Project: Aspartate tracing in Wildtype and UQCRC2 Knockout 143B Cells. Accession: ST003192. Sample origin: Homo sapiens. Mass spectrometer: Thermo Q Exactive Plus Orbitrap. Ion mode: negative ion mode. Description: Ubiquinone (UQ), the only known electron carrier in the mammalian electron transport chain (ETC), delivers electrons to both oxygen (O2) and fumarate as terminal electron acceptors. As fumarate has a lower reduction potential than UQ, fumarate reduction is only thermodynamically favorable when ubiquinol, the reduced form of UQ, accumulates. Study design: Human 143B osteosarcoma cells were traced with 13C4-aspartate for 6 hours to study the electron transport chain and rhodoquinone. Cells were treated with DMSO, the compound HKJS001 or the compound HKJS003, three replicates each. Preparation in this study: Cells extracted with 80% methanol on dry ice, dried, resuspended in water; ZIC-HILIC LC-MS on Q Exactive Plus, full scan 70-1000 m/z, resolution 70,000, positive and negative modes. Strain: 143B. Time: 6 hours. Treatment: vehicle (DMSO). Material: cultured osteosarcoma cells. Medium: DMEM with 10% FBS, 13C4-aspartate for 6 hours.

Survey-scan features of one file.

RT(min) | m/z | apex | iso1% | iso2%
15.70 | 75.993 | 3.0e4 | - | -
15.72 | 137.890 | 9.0e4 | - | -
15.72 | 140.070 | 3.5e4 | - | -
15.72 | 186.157 | 3.1e4 | - | -
15.72 | 116.938 | 3.0e4 | - | -
15.72 | 105.935 | 2.8e4 | - | -
15.72 | 186.084 | 2.7e4 | - | -
15.72 | 116.024 | 2.7e4 | - | -
15.72 | 216.915 | 2.5e4 | - | -
15.75 | 99.924 | 1.9e5 | - | -
15.75 | 110.035 | 5.5e4 | - | -
15.75 | 175.061 | 4.4e4 | - | -
15.75 | 114.935 | 3.5e4 | - | -
15.75 | 166.061 | 3.5e4 | - | -
15.75 | 139.050 | 2.9e4 | - | -
15.75 | 151.050 | 2.8e4 | - | -
15.75 | 141.018 | 2.8e4 | - | -
15.77 | 74.992 | 1.8e5 | - | -
15.77 | 133.086 | 3.5e4 | - | -
15.77 | 183.066 | 3.4e4 | - | -
15.80 | 116.932 | 3.9e4 | - | -
15.80 | 93.008 | 2.9e4 | - | -
15.80 | 130.058 | 2.4e4 | - | -
15.82 | 116.923 | 3.9e4 | - | -
15.82 | 214.926 | 2.4e4 | - | -
15.87 | 214.070 | 3.9e4 | - | -
15.87 | 133.065 | 2.8e4 | - | -
15.87 | 100.924 | 2.4e4 | - | -
15.89 | 116.923 | 4.6e4 | - | -
15.89 | 156.138 | 2.5e4 | - | -
15.92 | 116.070 | 2.1e5 | - | -
15.92 | 118.926 | 1.8e5 | - | -
15.92 | 148.050 | 1.7e5 | - | -
15.92 | 122.035 | 1.7e5 | - | -
15.92 | 145.051 | 1.6e5 | - | -
15.92 | 91.029 | 1.6e5 | - | -
15.92 | 134.035 | 1.5e5 | - | -
15.92 | 136.050 | 1.4e5 | - | -
15.92 | 118.040 | 1.1e5 | - | -
15.92 | 175.061 | 9.8e4 | - | -
15.92 | 105.044 | 9.3e4 | - | -
15.92 | 82.040 | 9.0e4 | - | -
15.92 | 130.040 | 8.6e4 | - | -
15.92 | 133.051 | 8.2e4 | - | -
15.92 | 108.019 | 8.1e4 | - | -
15.92 | 124.050 | 8.1e4 | - | -
15.92 | 162.066 | 7.5e4 | - | -
15.92 | 125.034 | 6.7e4 | - | -
15.92 | 147.066 | 6.6e4 | - | -
15.92 | 110.035 | 6.0e4 | - | -
15.92 | 189.077 | 5.9e4 | - | -
15.92 | 119.024 | 5.5e4 | - | -
15.92 | 186.077 | 5.4e4 | - | -
15.92 | 177.077 | 5.0e4 | - | -
15.92 | 97.039 | 4.6e4 | - | -
15.92 | 201.077 | 4.0e4 | - | -
15.92 | 146.035 | 3.9e4 | - | -
15.92 | 133.039 | 3.8e4 | - | -
15.92 | 166.061 | 3.3e4 | - | -
15.92 | 139.050 | 3.2e4 | - | -
15.92 | 194.914 | 2.4e4 | - | -
15.94 | 157.115 | 6.9e4 | - | -
15.94 | 152.070 | 2.8e4 | - | -
15.94 | 84.008 | 2.7e4 | - | -
15.97 | 116.923 | 4.4e4 | - | -
15.97 | 108.020 | 3.8e4 | - | -
15.97 | 105.018 | 2.8e4 | - | -
15.97 | 164.115 | 2.6e4 | - | -
16.02 | 218.851 | 3.4e4 | - | -
16.02 | 187.107 | 2.6e4 | - | -
16.02 | 228.088 | 2.4e4 | - | -
16.04 | 109.028 | 2.7e4 | - | -
16.04 | 153.054 | 2.4e4 | - | -
16.06 | 119.034 | 3.3e4 | - | -
16.06 | 78.965 | 2.6e4 | - | -
16.09 | 152.070 | 3.6e4 | - | -
16.09 | 77.968 | 3.0e4 | - | -
16.11 | 98.023 | 1.8e5 | - | -
16.14 | 176.894 | 3.4e4 | - | -
16.14 | 140.034 | 3.1e4 | - | -
16.14 | 186.077 | 3.1e4 | - | -
16.14 | 184.097 | 2.7e4 | - | -
16.16 | 157.116 | 7.1e4 | - | -
16.16 | 116.923 | 5.2e4 | - | -
16.16 | 133.065 | 3.3e4 | - | -
16.16 | 158.128 | 3.2e4 | - | -
16.16 | 122.966 | 2.4e4 | - | -
16.19 | 77.968 | 2.7e4 | - | -
16.19 | 157.131 | 2.5e4 | - | -
16.19 | 119.034 | 2.4e4 | - | -
16.21 | 160.891 | 2.7e4 | - | -
16.23 | 116.923 | 3.8e4 | - | -
16.26 | 157.116 | 5.7e4 | - | -
16.26 | 110.035 | 3.3e4 | - | -
16.26 | 165.054 | 3.0e4 | - | -
16.26 | 136.996 | 3.0e4 | - | -
16.28 | 108.019 | 5.5e4 | - | -
16.28 | 135.055 | 3.7e4 | - | -
16.28 | 198.077 | 2.8e4 | - | -
16.28 | 184.097 | 2.6e4 | - | -
16.28 | 115.002 | 2.6e4 | - | -
16.28 | 199.850 | 2.4e4 | - | -
16.31 | 119.024 | 6.5e4 | - | -
16.31 | 149.046 | 4.5e4 | - | -
16.31 | 177.077 | 3.9e4 | - | -
16.31 | 122.043 | 3.5e4 | - | -
16.31 | 126.091 | 3.0e4 | - | -
16.31 | 173.046 | 2.9e4 | - | -
16.31 | 151.050 | 2.8e4 | - | -
16.31 | 216.088 | 2.6e4 | - | -
16.31 | 144.065 | 2.4e4 | - | -
16.33 | 136.050 | 9.4e4 | - | -
16.33 | 144.055 | 3.3e4 | - | -
16.33 | 146.071 | 3.0e4 | - | -
16.33 | 116.024 | 3.0e4 | - | -
16.33 | 100.924 | 2.3e4 | - | -
16.33 | 178.061 | 2.3e4 | - | -
16.38 | 157.117 | 4.9e4 | - | -
16.38 | 99.080 | 2.5e4 | - | -
16.38 | 143.034 | 2.5e4 | - | -
16.40 | 238.108 | 2.9e4 | - | -
